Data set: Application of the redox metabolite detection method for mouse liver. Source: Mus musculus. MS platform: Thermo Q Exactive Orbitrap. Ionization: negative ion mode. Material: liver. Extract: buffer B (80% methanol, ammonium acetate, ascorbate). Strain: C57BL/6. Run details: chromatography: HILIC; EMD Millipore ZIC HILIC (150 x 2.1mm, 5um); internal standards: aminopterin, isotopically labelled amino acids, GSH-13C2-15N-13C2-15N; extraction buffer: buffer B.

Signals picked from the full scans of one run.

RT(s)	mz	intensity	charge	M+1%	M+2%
291	555.240	5.1e4	-	-	-
291	137.967	5.0e4	-	-	-
291	537.247	3.6e4	-	-	-
291	425.014	2.7e4	-	-	-
291	280.042	2.4e4	-	-	-
291	418.169	2.1e4	-	-	-
291	365.047	2.1e4	-	-	-
292	487.132	6.7e4	-	-	-
292	509.218	6.4e4	1	23	-
292	266.047	4.0e4	-	-	-
292	123.009	2.7e4	-	-	-
292	242.176	2.2e4	-	-	-
292	299.020	2.0e4	-	-	-
292	306.040	2.0e4	-	-	-
294	207.012	4.0e4	-	-	-
294	152.035	2.8e4	-	-	-
294	117.929	2.1e4	-	-	-
294	112.016	2.0e4	-	-	-
294	411.123	1.9e4	-	-	-
294	411.002	1.8e4	-	-	-
295	371.009	7.4e4	-	-	-
295	569.255	6.5e4	-	-	-
295	254.698	6.4e4	3	38	-
295	463.085	3.2e4	-	-	-
295	327.045	2.7e4	-	-	-
295	175.013	2.5e4	-	-	-
295	411.110	2.3e4	-	-	-
295	130.993	2.1e4	-	-	-
295	259.955	2.0e4	-	-	-
295	94.984	2.0e4	-	-	-
295	236.174	1.9e4	-	-	-
297	96.977	1.2e5	-	-	-
297	281.018	3.5e4	-	-	-
297	112.040	3.3e4	-	-	-
297	583.270	2.9e4	1	45	-
297	93.001	2.5e4	-	-	-
297	488.136	2.3e4	-	-	-
297	182.989	2.3e4	-	-	-
297	509.114	2.2e4	-	-	-
298	328.046	1.9e4	-	-	-
298	373.042	5.9e4	-	-	-
298	250.057	4.3e4	-	-	-
298	201.058	2.2e4	-	-	-
298	112.004	2.1e4	-	-	-
298	172.025	1.8e4	-	-	-
300	114.936	5.5e4	-	-	-
300	221.118	3.0e4	-	-	-
300	125.061	2.8e4	-	-	-
300	199.134	2.4e4	-	-	-
301	157.051	2.7e4	-	-	-
301	321.011	2.6e4	-	-	-
301	244.046	1.9e4	-	-	-
303	191.020	5.6e4	-	-	-
303	157.034	4.5e4	-	-	-
303	341.080	3.0e4	-	-	-
303	170.082	2.7e4	-	-	-
303	333.094	2.5e4	-	-	-
304	89.019	8.0e4	-	-	-
304	89.047	4.8e4	-	-	-
304	819.563	2.8e4	-	-	-
304	211.134	2.1e4	-	-	-
304	183.139	2.0e4	-	-	-
304	94.030	1.9e4	-	-	-
306	160.062	6.0e4	-	-	-
306	167.994	3.4e4	-	-	-
306	162.958	2.5e4	-	-	-
306	133.066	2.3e4	-	-	-
306	179.056	2.1e4	-	-	-
307	254.698	8.8e4	-	-	-
307	298.990	7.0e4	-	-	-
307	320.092	6.4e4	-	-	-
307	89.035	4.4e4	-	-	-
307	153.092	3.0e4	-	-	-
307	213.015	2.7e4	-	-	-
307	331.000	2.3e4	-	-	-
307	83.014	2.3e4	-	-	-
309	169.992	3.3e4	-	-	-
309	223.077	2.4e4	-	-	-
309	276.047	2.0e4	-	-	-
309	373.986	1.9e4	-	-	-
310	80.012	3.4e4	-	-	-
310	270.975	3.2e4	-	-	-
310	276.932	3.0e4	-	-	-
310	344.036	2.7e4	-	-	-
310	291.160	2.6e4	-	-	-
310	255.032	2.0e4	-	-	-
310	217.053	2.0e4	-	-	-
310	317.052	1.9e4	-	-	-
312	129.019	1.0e5	-	-	-
312	89.035	4.8e4	-	-	-
312	96.009	4.7e4	-	-	-
312	298.157	3.8e4	-	-	-
312	294.135	3.7e4	-	-	-
312	89.037	2.7e4	-	-	-
312	221.182	2.7e4	-	-	-
312	222.002	2.6e4	-	-	-
312	117.036	2.6e4	-	-	-
312	180.034	2.3e4	-	-	-
312	167.058	2.2e4	-	-	-
312	213.150	2.2e4	-	-	-
312	236.998	2.2e4	-	-	-
312	280.207	2.0e4	-	-	-
312	295.207	1.9e4	-	-	-
313	301.057	4.2e4	-	-	-
313	96.977	1.3e5	-	-	-
313	197.006	9.2e4	-	-	-
313	284.998	5.1e4	-	-	-
313	268.236	2.9e4	-	-	-
313	302.970	2.9e4	-	-	-
313	260.929	2.5e4	-	-	-
313	138.942	2.3e4	-	-	-
313	293.143	2.1e4	-	-	-
313	251.165	2.1e4	-	-	-
313	400.868	2.1e4	-	-	-
315	122.968	1.4e5	-	-	-
315	71.014	1.0e5	-	-	-
315	89.047	8.9e4	-	-	-
315	156.943	5.6e4	-	-	-
315	238.128	3.2e4	-	-	-
315	161.981	2.7e4	-	-	-
315	141.007	2.6e4	-	-	-
315	146.046	2.3e4	-	-	-
315	298.047	2.2e4	-	-	-
316	115.021	8.7e4	-	-	-
316	192.998	4.1e4	-	-	-
316	288.986	3.1e4	-	-	-
316	234.158	2.9e4	-	-	-
316	267.144	2.8e4	-	-	-
316	235.134	2.5e4	-	-	-
316	105.056	2.1e4	-	-	-
316	227.129	2.0e4	-	-	-
316	229.968	1.9e4	-	-	-
318	189.058	6.7e4	-	-	-
318	125.900	3.9e4	-	-	-
318	236.105	3.6e4	-	-	-
318	122.033	3.3e4	-	-	-
318	123.020	2.1e4	-	-	-
319	129.019	1.1e5	-	-	-
319	89.047	5.8e4	-	-	-
319	89.030	4.1e4	-	-	-
319	842.561	3.7e4	-	-	-
319	220.009	3.2e4	-	-	-
319	262.977	3.2e4	-	-	-
319	213.015	2.6e4	-	-	-
319	163.040	2.2e4	-	-	-
319	149.061	2.0e4	-	-	-
321	686.146	4.7e4	1	27	-
321	343.069	3.0e4	-	-	-
321	310.878	2.8e4	-	-	-
321	262.153	2.7e4	-	-	-
321	341.115	2.3e4	-	-	-
321	252.073	2.0e4	-	-	-
322	114.936	6.6e4	-	-	-
322	194.046	4.2e4	-	-	-
322	125.900	3.0e4	-	-	-
322	251.165	1.9e4	-	-	-
324	188.939	1.4e5	-	-	-
324	89.028	1.3e5	-	-	-
324	294.904	4.6e4	-	-	-
324	334.896	4.1e4	-	-	-
324	170.082	2.3e4	-	-	-
325	146.966	8.1e4	-	-	-
325	125.900	2.2e4	-	-	-
325	298.047	2.1e4	-	-	-
327	342.567	9.1e4	-	-	-
327	204.913	6.4e4	-	-	-
327	180.990	2.6e4	-	-	-
327	211.134	2.3e4	-	-	-
327	125.097	2.1e4	-	-	-
328	162.961	7.5e4	-	-	-
328	152.002	5.8e4	-	-	-
328	360.888	3.5e4	-	-	-
328	164.955	2.5e4	-	-	-
328	255.032	2.1e4	-	-	-
330	114.936	5.7e4	-	-	-
330	194.940	2.3e4	-	-	-
330	350.870	2.1e4	-	-	-
330	201.077	2.0e4	-	-	-
330	130.095	1.9e4	-	-	-
331	138.020	8.5e4	-	-	-
331	150.002	4.0e4	-	-	-
331	222.915	3.5e4	-	-	-
331	216.015	2.7e4	-	-	-
331	125.024	2.3e4	-	-	-
331	155.002	2.2e4	-	-	-
331	133.014	2.1e4	-	-	-
333	228.932	1.4e5	-	-	-
333	96.977	1.1e5	-	-	-
333	300.036	3.3e4	-	-	-
333	125.900	2.1e4	-	-	-
334	818.559	8.4e4	1	38	-
334	116.035	6.2e4	-	-	-
334	337.206	3.2e4	-	-	-
334	842.561	3.2e4	-	-	-
334	303.233	2.8e4	-	-	-
334	236.096	2.7e4	-	-	-
334	321.211	2.6e4	-	-	-
334	114.020	2.4e4	-	-	-
334	866.560	2.3e4	-	-	-
334	251.096	2.2e4	-	-	-
